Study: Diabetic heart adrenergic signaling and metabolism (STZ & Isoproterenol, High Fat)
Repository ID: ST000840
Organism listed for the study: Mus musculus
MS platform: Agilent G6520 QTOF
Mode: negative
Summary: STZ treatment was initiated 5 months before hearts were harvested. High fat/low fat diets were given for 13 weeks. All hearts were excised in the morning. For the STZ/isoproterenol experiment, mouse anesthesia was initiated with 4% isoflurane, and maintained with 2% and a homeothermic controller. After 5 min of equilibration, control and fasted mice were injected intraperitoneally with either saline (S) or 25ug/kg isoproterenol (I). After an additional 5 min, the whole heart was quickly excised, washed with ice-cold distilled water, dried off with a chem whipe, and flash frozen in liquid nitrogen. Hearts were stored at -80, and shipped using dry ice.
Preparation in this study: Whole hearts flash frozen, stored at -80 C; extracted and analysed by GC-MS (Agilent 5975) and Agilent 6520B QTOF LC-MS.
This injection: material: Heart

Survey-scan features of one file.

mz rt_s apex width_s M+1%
389.126 1011 7.0e2 36 -
211.933 1011 7.0e2 66 -
505.273 1012 1.2e3 9 -
459.307 1012 1.2e3 34 -
162.840 1012 7.9e2 34 -
329.094 1012 7.6e2 13 -
289.070 1012 7.3e2 7 -
444.240 1013 1.4e3 9 -
637.350 1013 9.2e2 48 -
116.955 1015 1.1e3 10 -
141.017 1015 8.3e2 68 -
370.870 1015 7.7e2 40 -
699.377 1015 7.0e2 11 -
156.947 1016 1.6e3 132 -
347.094 1017 1.3e3 75 -
257.929 1017 9.9e2 24 -
248.977 1017 7.1e2 5 -
671.335 1017 7.0e2 24 -
341.030 1017 6.9e2 7 -
250.983 1018 1.3e3 47 -
504.302 1018 1.2e3 17 -
418.238 1018 9.8e2 39 -
138.941 1018 9.0e2 71 -
475.290 1018 8.9e2 18 -
448.276 1019 1.1e3 89 -
294.891 1019 1.1e3 34 -
546.315 1019 8.3e2 26 -
235.922 1019 8.1e2 15 -
502.270 1019 7.5e2 7 -
170.833 1019 6.9e2 14 -
275.109 1020 9.3e2 23 -
235.925 1020 7.3e2 55 -
347.216 1020 7.1e2 7 -
172.833 1020 6.8e2 10 -
416.273 1021 1.3e3 11 -
432.269 1021 9.4e2 47 -
531.298 1021 9.2e2 29 -
472.255 1021 9.2e2 76 -
248.973 1021 7.7e2 23 -
582.369 1021 7.7e2 63 -
486.256 1021 7.6e2 10 -
116.958 1022 1.4e3 38 -
505.282 1023 1.2e3 85 -
409.283 1023 8.8e2 36 -
259.926 1023 7.2e2 13 -
532.316 1024 8.8e2 47 -
513.297 1025 1.4e3 104 -
530.320 1026 1.4e3 133 -
617.347 1026 1.1e3 25 -
317.096 1026 9.1e2 21 -
333.178 1026 8.3e2 13 -
176.897 1027 1.1e3 9 -
446.243 1027 7.8e2 7 -
312.907 1028 1.3e3 80 -
419.277 1028 1.0e3 17 -
471.264 1028 7.2e2 42 -
516.294 1028 6.8e2 7 -
491.269 1029 1.4e3 54 -
297.824 1029 1.1e3 96 -
299.823 1029 7.9e2 13 -
331.102 1029 7.3e2 11 -
196.998 1029 6.9e2 7 -
406.246 1029 6.8e2 15 -
177.035 1029 6.8e2 9 -
396.865 1030 8.8e2 29 -
409.286 1030 6.9e2 9 -
388.134 1031 1.3e3 202 -
391.253 1031 7.9e2 8 -
275.101 1031 7.2e2 10 -
485.267 1031 6.8e2 26 -
490.293 1032 1.3e3 13 -
531.303 1032 7.7e2 8 -
276.051 1033 1.1e3 26 -
465.254 1033 8.8e2 18 -
278.157 1033 7.1e2 15 -
341.033 1033 7.1e2 24 -
958.242 1033 7.1e2 11 -
504.303 1034 1.4e3 51 -
477.277 1034 1.1e3 8 -
404.233 1034 9.0e2 37 -
499.280 1034 8.1e2 40 -
318.147 1034 6.9e2 25 -
502.261 1035 8.0e2 13 -
170.835 1035 7.2e2 13 -
490.289 1036 1.4e3 17 -
459.307 1036 1.2e3 27 -
603.962 1036 7.7e2 61 -
591.331 1037 7.4e2 87 -
486.259 1038 9.2e2 11 -
329.096 1038 8.3e2 23 -
582.362 1038 6.9e2 8 -
471.266 1039 7.8e2 20 -
474.278 1039 7.5e2 8 -
211.080 1040 9.9e2 27 -
255.233 1040 9.9e2 66 -
253.022 1040 8.4e2 5 -
289.068 1040 8.1e2 5 -
346.094 1040 7.5e2 41 -
529.292 1041 1.1e3 53 -
365.230 1041 1.1e3 30 -
317.093 1041 7.6e2 7 -
470.258 1042 1.5e3 244 -
293.893 1042 1.1e3 93 -
250.982 1043 1.1e3 41 -
445.271 1043 8.6e2 8 -
257.930 1044 9.7e2 8 -
671.339 1044 7.9e2 38 -
299.821 1044 7.4e2 18 -
312.905 1045 1.4e3 8 -
464.278 1045 9.1e2 57 -
259.922 1045 8.0e2 36 -
176.902 1045 7.7e2 10 -
477.332 1045 7.2e2 22 -
513.291 1046 1.2e3 6 -
217.103 1046 7.6e2 16 -
255.824 1046 7.5e2 63 -
525.343 1046 6.9e2 9 -
473.280 1047 1.5e3 28 -
270.903 1047 1.0e3 19 -
673.363 1047 1.0e3 45 -
617.349 1048 9.9e2 89 47
513.297 1049 1.2e3 85 -
450.318 1050 1.5e3 10 -
293.892 1050 1.3e3 32 -
290.908 1050 1.2e3 85 -
403.004 1050 8.6e2 14 -
519.284 1050 7.9e2 9 -
274.882 1051 1.3e3 98 -
532.309 1051 9.3e2 9 -
388.137 1052 1.1e3 19 -
289.911 1053 1.4e3 105 -
516.296 1053 7.1e2 11 -
347.096 1055 1.3e3 12 -
331.105 1055 9.6e2 31 -
531.292 1055 8.3e2 18 -
984.997 1055 7.0e2 71 -
477.268 1056 1.3e3 28 -
416.271 1056 1.3e3 94 -
486.259 1056 8.2e2 31 -
490.294 1057 1.2e3 7 -
637.350 1057 9.7e2 17 -
162.840 1057 7.8e2 34 -
259.980 1057 7.6e2 49 -
502.268 1058 8.1e2 23 -
197.960 1058 7.2e2 16 -
391.251 1058 7.0e2 33 -
418.235 1059 1.0e3 7 -
141.016 1059 7.5e2 8 -
404.228 1059 7.1e2 14 -
116.953 1060 1.3e3 6 -
691.977 1060 8.3e2 146 -
329.093 1060 7.9e2 25 -
230.920 1060 7.2e2 11 -
196.993 1060 7.0e2 10 -
274.885 1061 1.2e3 10 -
294.891 1061 1.2e3 32 -
446.246 1062 9.5e2 29 -
212.934 1062 7.2e2 4 -
671.341 1063 7.7e2 13 -
249.040 1064 1.2e3 9 -
409.282 1064 9.8e2 45 -
326.027 1064 9.7e2 56 -
404.233 1064 9.0e2 51 -
380.907 1064 7.6e2 13 -
333.184 1064 7.1e2 7 -
828.992 1065 8.4e2 81 -
327.022 1066 1.5e3 8 -
270.905 1066 9.3e2 10 -
346.880 1066 8.5e2 20 -
331.108 1066 7.5e2 9 -
312.906 1067 1.5e3 9 -
475.291 1067 9.2e2 33 -
299.820 1067 8.5e2 39 -
195.910 1067 7.1e2 11 -
195.034 1067 6.8e2 32 -
211.080 1069 9.2e2 14 -
309.103 1069 7.2e2 10 -
311.906 1070 9.9e2 50 -
419.278 1070 8.6e2 13 -
477.326 1071 7.1e2 6 -
477.268 1072 1.2e3 7 -
294.894 1072 1.1e3 5 -
505.280 1072 1.1e3 41 -
276.051 1072 8.1e2 8 -
317.099 1072 7.5e2 42 -
318.265 1072 7.2e2 37 -
365.228 1073 1.2e3 48 -
289.068 1073 9.7e2 11 -
278.155 1073 9.2e2 31 -
671.331 1073 6.8e2 16 -
321.197 1074 9.6e2 35 -
619.343 1074 6.8e2 25 -
116.958 1075 1.2e3 21 -
331.100 1076 7.2e2 8 -
197.809 1077 7.6e2 28 -
673.355 1078 1.0e3 14 -
477.279 1079 1.1e3 5 -
432.267 1079 8.6e2 18 -
352.860 1079 8.0e2 52 -
423.277 1080 1.5e3 233 -
